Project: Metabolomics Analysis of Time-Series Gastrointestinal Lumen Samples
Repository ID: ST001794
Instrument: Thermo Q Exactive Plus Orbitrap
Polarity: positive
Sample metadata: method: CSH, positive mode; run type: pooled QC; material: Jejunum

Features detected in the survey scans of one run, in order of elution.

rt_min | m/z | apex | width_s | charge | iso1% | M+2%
11.85 | 214.1009 | 1.1e6 | 10 | - | - | -
11.85 | 140.9978 | 1.8e5 | 8 | - | - | -
11.86 | 159.1174 | 6.6e5 | 4 | - | - | -
11.86 | 746.6330 | 5.0e5 | 5 | - | - | -
11.86 | 301.2901 | 4.9e5 | 2 | - | - | -
11.86 | 810.8005 | 4.7e5 | 5 | - | - | -
11.86 | 797.6424 | 4.1e5 | 5 | - | - | -
11.86 | 231.1239 | 2.2e5 | 3 | - | - | -
11.87 | 131.1628 | 1.1e6 | 5 | - | - | -
11.87 | 279.1601 | 8.7e5 | 15 | - | - | -
11.87 | 912.8584 | 3.4e5 | 2 | - | - | -
11.88 | 214.1470 | 9.1e5 | 13 | - | - | -
11.88 | 139.1235 | 9.0e5 | 11 | - | - | -
11.88 | 130.1620 | 2.0e5 | 4 | - | - | -
11.89 | 992.9621 | 7.3e5 | 3 | 1 | 67 | 33
11.89 | 195.1235 | 2.2e5 | 10 | - | - | -
11.90 | 978.9472 | 8.1e5 | 3 | 1 | 79 | 28
11.90 | 913.8228 | 8.0e5 | 3 | 1 | 71 | -
11.90 | 936.8989 | 5.7e5 | 3 | 1 | 54 | -
11.90 | 151.0971 | 2.0e5 | 2 | - | - | -
11.90 | 216.0807 | 1.6e5 | 4 | - | - | -
11.91 | 288.9233 | 2.4e5 | 9 | - | - | -
11.91 | 744.8547 | 1.7e5 | 3 | - | - | -
11.92 | 139.1235 | 9.9e5 | 5 | - | - | -
11.92 | 318.2418 | 3.6e5 | 14 | - | - | -
11.92 | 430.2452 | 1.9e5 | 6 | - | - | -
11.92 | 1119.9335 | 1.6e5 | 4 | - | - | -
11.92 | 1451.3335 | 1.5e5 | 2 | - | - | -
11.94 | 480.8424 | 1.7e5 | 4 | - | - | -
11.94 | 478.4310 | 1.4e5 | 5 | - | - | -
11.94 | 320.2575 | 7.3e5 | 18 | - | - | -
11.94 | 498.9032 | 3.2e5 | 11 | - | - | -
11.94 | 960.8996 | 2.9e5 | 3 | 1 | 82 | -
11.94 | 743.6703 | 2.7e5 | 3 | - | - | -
11.94 | 218.0853 | 2.5e5 | 4 | - | - | -
11.94 | 934.8846 | 2.1e5 | 2 | 1 | 56 | -
11.94 | 965.8544 | 2.1e5 | 2 | - | - | -
11.94 | 490.8717 | 2.0e5 | 11 | - | - | -
11.94 | 750.5609 | 1.7e5 | 2 | - | - | -
11.94 | 734.8259 | 1.6e5 | 3 | - | - | -
11.94 | 469.3308 | 1.5e5 | 4 | - | - | -
11.94 | 764.5770 | 1.5e5 | 4 | - | - | -
11.94 | 481.2554 | 1.5e5 | 3 | - | - | -
11.96 | 732.6735 | 1.9e5 | 4 | - | - | -
11.96 | 214.1450 | 6.4e5 | 5 | - | - | -
11.96 | 214.1130 | 2.9e5 | 5 | - | - | -
11.97 | 676.8667 | 2.4e5 | 7 | - | - | -
11.97 | 304.2624 | 2.0e5 | 14 | - | - | -
11.97 | 506.4222 | 1.6e5 | 3 | - | - | -
11.98 | 429.2416 | 5.4e5 | 11 | - | - | -
11.98 | 214.0714 | 3.8e5 | 15 | - | - | -
11.98 | 153.1392 | 3.4e5 | 11 | - | - | -
11.98 | 214.0680 | 2.2e5 | 5 | - | - | -
11.98 | 803.5461 | 1.8e5 | 7 | - | - | -
11.99 | 159.0272 | 2.0e5 | 8 | - | - | -
11.99 | 391.3158 | 1.6e5 | 6 | - | - | -
12.00 | 214.1477 | 8.9e5 | 13 | - | - | -
12.00 | 1127.0647 | 2.0e5 | 2 | - | - | -
12.00 | 1132.0214 | 1.6e5 | 2 | 1 | 42 | -
12.01 | 214.9578 | 2.0e5 | 3 | - | - | -
12.01 | 213.2286 | 1.9e5 | 3 | - | - | -
12.01 | 258.1509 | 1.7e5 | 3 | - | - | -
12.03 | 757.6869 | 4.9e5 | 2 | 1 | 46 | -
12.03 | 466.3818 | 2.2e5 | 7 | - | - | -
12.04 | 936.8999 | 3.9e5 | 2 | 1 | 71 | -
12.04 | 752.7311 | 3.3e5 | 3 | - | - | -
12.04 | 334.2366 | 2.4e5 | 12 | - | - | -
12.04 | 187.0582 | 2.3e5 | 18 | - | - | -
12.04 | 941.8571 | 2.3e5 | 2 | - | - | -
12.04 | 520.4385 | 1.4e5 | 8 | - | - | -
12.04 | 214.0646 | 2.0e5 | 7 | - | - | -
12.04 | 302.1419 | 1.5e5 | 3 | - | - | -
12.05 | 465.3788 | 8.4e5 | 48 | - | - | -
12.05 | 214.1131 | 2.5e5 | 4 | - | - | -
12.05 | 192.1392 | 2.4e5 | 5 | - | - | -
12.05 | 217.1058 | 1.8e5 | 11 | - | - | -
12.06 | 214.1062 | 6.4e5 | 32 | - | - | -
12.06 | 341.3178 | 2.2e5 | 11 | - | - | -
12.07 | 142.0044 | 4.5e5 | 16 | - | - | -
12.07 | 988.9303 | 1.8e5 | 2 | - | - | -
12.07 | 391.3159 | 1.8e5 | 4 | - | - | -
12.07 | 198.1968 | 1.5e5 | 18 | - | - | -
12.07 | 436.3280 | 3.8e5 | 50 | - | - | -
12.07 | 280.1638 | 1.6e5 | 4 | - | - | -
12.08 | 214.1453 | 6.3e5 | 4 | - | - | -
12.08 | 760.8286 | 3.0e5 | 3 | 1 | 66 | -
12.08 | 451.3634 | 1.8e5 | 4 | - | - | -
12.08 | 381.2997 | 1.7e5 | 6 | - | - | -
12.09 | 198.1820 | 3.3e5 | 3 | - | - | -
12.09 | 362.0189 | 1.5e5 | 2 | - | - | -
12.09 | 252.0469 | 1.7e5 | 3 | - | - | -
12.10 | 415.3911 | 2.2e5 | 3 | - | - | -
12.11 | 214.1519 | 3.7e5 | 3 | - | - | -
12.12 | 1195.1302 | 2.1e5 | 1 | - | - | -
12.12 | 196.1810 | 1.9e5 | 9 | - | - | -
12.12 | 312.2547 | 1.6e5 | 3 | - | - | -
12.13 | 422.3282 | 2.3e5 | 18 | - | - | -
12.13 | 372.3210 | 1.5e5 | 8 | - | - | -
12.14 | 372.0482 | 1.7e5 | 10 | - | - | -
12.14 | 343.3334 | 3.0e5 | 29 | - | - | -
12.15 | 297.2632 | 3.5e5 | 35 | - | - | -
12.15 | 495.4160 | 1.9e5 | 9 | - | - | -
12.16 | 450.3595 | 5.0e5 | 49 | - | - | -
12.16 | 399.3963 | 4.1e5 | 43 | - | - | -
12.16 | 225.1970 | 3.0e5 | 34 | - | - | -
12.16 | 391.3158 | 1.7e5 | 3 | - | - | -
12.17 | 139.1235 | 1.1e6 | 13 | - | - | -
12.17 | 142.0044 | 5.5e5 | 16 | - | - | -
12.17 | 188.0546 | 5.5e5 | 47 | - | - | -
12.17 | 291.2442 | 3.1e5 | 39 | - | - | -
12.17 | 206.8948 | 1.6e5 | 2 | - | - | -
12.18 | 481.4005 | 2.2e5 | 9 | - | - | -
12.19 | 142.9968 | 3.0e5 | 15 | - | - | -
12.19 | 366.3746 | 2.5e5 | 44 | - | - | -
12.19 | 448.3522 | 2.0e5 | 12 | - | - | -
12.19 | 214.0591 | 1.8e5 | 3 | - | - | -
12.19 | 140.1270 | 1.4e5 | 5 | - | - | -
12.20 | 214.1130 | 2.5e5 | 10 | - | - | -
12.20 | 535.4577 | 1.8e5 | 3 | - | - | -
12.20 | 214.1197 | 1.6e5 | 3 | - | - | -
12.20 | 198.1821 | 3.6e5 | 3 | - | - | -
12.21 | 158.0234 | 2.4e5 | 3 | - | - | -
12.21 | 391.2561 | 2.1e5 | 34 | - | - | -
12.21 | 158.0199 | 1.7e5 | 9 | - | - | -
12.21 | 172.1340 | 1.6e5 | 2 | - | - | -
12.21 | 379.9181 | 1.4e5 | 3 | - | - | -
12.22 | 385.3807 | 6.3e5 | 40 | - | - | -
12.22 | 259.1485 | 5.3e5 | 46 | - | - | -
12.22 | 135.1021 | 3.4e5 | 13 | - | - | -
12.22 | 214.0678 | 2.9e5 | 7 | - | - | -
12.22 | 214.1167 | 2.1e5 | 10 | - | - | -
12.22 | 220.0519 | 1.8e5 | 9 | - | - | -
12.23 | 384.3682 | 2.4e5 | 26 | - | - | -
12.23 | 268.2281 | 1.6e5 | 10 | - | - | -
12.24 | 227.2074 | 3.4e5 | 34 | - | - | -
12.24 | 186.2225 | 2.9e5 | 41 | - | - | -
12.24 | 214.9579 | 2.4e5 | 5 | - | - | -
12.24 | 159.0272 | 1.8e5 | 5 | - | - | -
12.24 | 352.2475 | 1.7e5 | 4 | - | - | -
12.24 | 208.8921 | 1.5e5 | 4 | - | - | -
12.24 | 301.1957 | 6.7e5 | 47 | - | - | -
12.24 | 339.3465 | 2.5e5 | 19 | - | - | -
12.24 | 415.3912 | 2.0e5 | 14 | - | - | -
12.24 | 386.3841 | 1.9e5 | 4 | - | - | -
12.24 | 515.4266 | 1.9e5 | 3 | - | - | -
12.24 | 398.3842 | 1.6e5 | 5 | - | - | -
12.24 | 354.3134 | 1.5e5 | 4 | - | - | -
12.25 | 494.4132 | 1.1e6 | 49 | - | - | -
12.25 | 297.2915 | 3.5e5 | 49 | 1 | 18 | -
12.26 | 214.1493 | 8.9e5 | 11 | - | - | -
12.26 | 501.4104 | 2.2e5 | 3 | 1 | 22 | -
12.26 | 588.8214 | 1.7e5 | 3 | - | - | -
12.26 | 217.0983 | 1.5e5 | 2 | - | - | -
12.27 | 536.8044 | 1.6e5 | 4 | - | - | -
12.27 | 294.2442 | 3.9e5 | 45 | - | - | -
12.27 | 298.2753 | 3.6e5 | 54 | - | - | -
12.29 | 214.1454 | 7.7e5 | 2 | - | - | -
12.29 | 214.0308 | 7.3e5 | 2 | - | - | -
12.29 | 391.3158 | 2.2e5 | 19 | - | - | -
12.29 | 478.4310 | 1.8e5 | 7 | - | - | -
12.29 | 196.1810 | 1.7e5 | 9 | - | - | -
12.30 | 130.1653 | 1.7e5 | 7 | - | - | -
12.30 | 198.1968 | 1.5e5 | 8 | - | - | -
12.31 | 125.1079 | 9.0e5 | 28 | - | - | -
12.31 | 263.2382 | 1.7e5 | 12 | - | - | -
12.31 | 142.1597 | 1.6e5 | 2 | - | - | -
12.31 | 292.2279 | 1.5e5 | 9 | - | - | -
12.32 | 213.1919 | 1.9e5 | 16 | - | - | -
12.32 | 443.4225 | 1.8e5 | 3 | - | - | -
12.33 | 315.2113 | 5.8e5 | 45 | - | - | -
12.33 | 399.3600 | 2.1e5 | 3 | - | - | -
12.33 | 213.2329 | 1.7e5 | 4 | - | - | -
12.33 | 214.9528 | 1.5e5 | 4 | - | - | -
12.33 | 252.2331 | 1.6e5 | 4 | - | - | -
12.33 | 209.0815 | 1.5e5 | 7 | - | - | -
12.34 | 144.1752 | 3.5e5 | 49 | - | - | -
12.34 | 284.9114 | 2.5e5 | 9 | - | - | -
12.34 | 1047.9479 | 1.9e5 | 2 | - | - | -
12.34 | 457.4383 | 1.5e5 | 4 | - | - | -
12.34 | 258.1284 | 1.4e5 | 14 | - | - | -
12.35 | 338.3431 | 1.0e6 | 55 | - | - | -
12.35 | 367.3375 | 4.3e5 | 3 | - | - | -
12.35 | 401.3754 | 2.9e5 | 35 | - | - | -
12.35 | 310.2390 | 2.0e5 | 8 | - | - | -
12.35 | 588.8217 | 1.8e5 | 5 | - | - | -
12.36 | 394.2949 | 1.9e5 | 5 | - | - | -
12.36 | 312.2546 | 1.8e5 | 4 | - | - | -
12.36 | 141.1391 | 1.6e5 | 6 | - | - | -
12.37 | 160.0150 | 2.0e5 | 4 | - | - | -
12.37 | 451.3633 | 1.6e5 | 12 | - | - | -
12.38 | 214.1096 | 4.4e5 | 6 | - | - | -
12.38 | 214.0341 | 8.7e5 | 7 | - | - | -
12.38 | 212.0753 | 5.1e5 | 47 | - | - | -
12.38 | 195.1866 | 3.9e5 | 48 | - | - | -
12.38 | 458.4222 | 2.6e5 | 10 | - | - | -
12.38 | 123.8961 | 2.1e5 | 2 | - | - | -
12.38 | 254.2490 | 2.0e5 | 12 | - | - | -
12.38 | 1087.0528 | 1.9e5 | 2 | - | - | -
12.39 | 1101.0721 | 7.6e5 | 3 | 1 | 81 | 31
12.39 | 1072.0216 | 5.4e5 | 3 | - | - | -
